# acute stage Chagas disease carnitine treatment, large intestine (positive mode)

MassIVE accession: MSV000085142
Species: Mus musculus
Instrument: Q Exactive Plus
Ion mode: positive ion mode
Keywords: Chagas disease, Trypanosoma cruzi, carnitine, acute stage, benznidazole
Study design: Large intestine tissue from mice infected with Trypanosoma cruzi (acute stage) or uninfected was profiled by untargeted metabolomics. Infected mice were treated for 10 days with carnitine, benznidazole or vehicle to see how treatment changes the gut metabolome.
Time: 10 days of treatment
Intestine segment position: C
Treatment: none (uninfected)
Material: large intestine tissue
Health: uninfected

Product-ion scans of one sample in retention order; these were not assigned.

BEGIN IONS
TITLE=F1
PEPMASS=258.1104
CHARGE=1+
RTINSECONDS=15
60.0814 8
86.0968 16
98.9844 2
104.1072 100
105.1104 5
124.9998 23
184.0731 10
258.1095 24
END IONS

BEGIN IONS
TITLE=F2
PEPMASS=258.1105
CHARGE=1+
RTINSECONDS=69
55.0549 4
56.9656 3
57.0705 5
60.0815 10
67.0549 3
69.0706 4
70.0657 16
71.0862 2
72.0814 5
81.0704 3
84.0448 2
84.0813 8
84.9600 5
86.0969 23
88.0761 3
95.0607 2
95.0858 3
98.9846 3
100.0762 4
104.1073 100
105.0703 2
105.1105 5
116.0708 8
124.9999 25
129.1023 3
153.0480 2
160.1079 2
184.0732 10
197.1285 6
198.1124 23
199.0531 9
199.1155 3
256.2629 14
258.1085 25
END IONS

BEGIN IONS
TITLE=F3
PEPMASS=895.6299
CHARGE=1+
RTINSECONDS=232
71.0736 3
86.0968 31
98.9844 3
104.1072 3
124.9999 21
184.0732 100
185.0769 4
782.5681 7
783.5712 3
END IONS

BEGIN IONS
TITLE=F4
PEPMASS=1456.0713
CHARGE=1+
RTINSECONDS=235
124.9999 19
184.0733 100
185.0768 4
732.5524 19
733.5557 6
END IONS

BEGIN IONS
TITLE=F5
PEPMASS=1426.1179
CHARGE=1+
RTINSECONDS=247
98.9845 4
104.1073 3
124.9998 20
184.0732 100
185.0767 5
692.5569 10
693.5602 4
734.5678 7
735.5703 3
1426.1165 7
END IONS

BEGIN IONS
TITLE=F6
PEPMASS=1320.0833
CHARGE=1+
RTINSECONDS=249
95.0859 7
97.1015 2
109.1018 5
125.0003 2
146.9817 40
184.0736 8
577.5176 3
599.5008 6
721.4749 4
723.4909 25
724.4934 8
756.5421 3
780.5488 13
781.5510 12
782.5644 100
783.5683 35
784.5770 7
END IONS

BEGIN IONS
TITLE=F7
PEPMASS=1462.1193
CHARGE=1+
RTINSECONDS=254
124.9998 20
184.0732 100
185.0767 4
758.5665 3
760.5827 15
761.5862 5
END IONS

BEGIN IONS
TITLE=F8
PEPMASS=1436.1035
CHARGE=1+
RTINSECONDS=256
124.9998 19
184.0732 100
185.0768 5
732.5506 2
734.5681 18
735.5712 6
END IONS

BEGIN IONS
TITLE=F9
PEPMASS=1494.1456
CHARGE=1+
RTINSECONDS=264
104.1073 2
124.9998 21
184.0732 100
185.0766 4
734.5682 11
735.5714 4
760.5826 11
761.5861 4
1494.1462 8
END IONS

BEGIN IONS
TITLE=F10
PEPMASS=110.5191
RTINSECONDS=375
72.9376 3
77.0017 3
77.9993 58
86.0069 5
87.0045 100
88.0046 11
89.0024 4
90.9481 2
96.0096 5
97.0098 3
END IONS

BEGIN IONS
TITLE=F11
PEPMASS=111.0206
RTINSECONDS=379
68.9938 2
72.9376 3
77.9993 52
78.9995 3
86.0070 3
87.0044 100
88.0045 13
89.0024 5
90.9481 2
96.0094 6
97.0097 4
END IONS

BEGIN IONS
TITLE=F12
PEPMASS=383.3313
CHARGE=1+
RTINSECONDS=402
55.0549 8
57.0705 8
67.0548 22
69.0705 29
71.0860 10
79.0548 15
81.0704 69
83.0859 22
84.9599 4
91.0545 18
93.0703 27
95.0857 52
96.0890 5
97.0652 33
97.1012 7
105.0701 25
107.0857 8
109.0650 32
109.1013 23
119.0855 16
121.1009 5
123.0807 4
123.1171 9
133.1008 9
135.1170 17
143.0850 5
145.1015 5
147.1164 15
149.1322 6
159.1162 6
161.1318 7
163.1480 6
175.1118 6
226.2277 5
247.2424 5
383.3287 100
END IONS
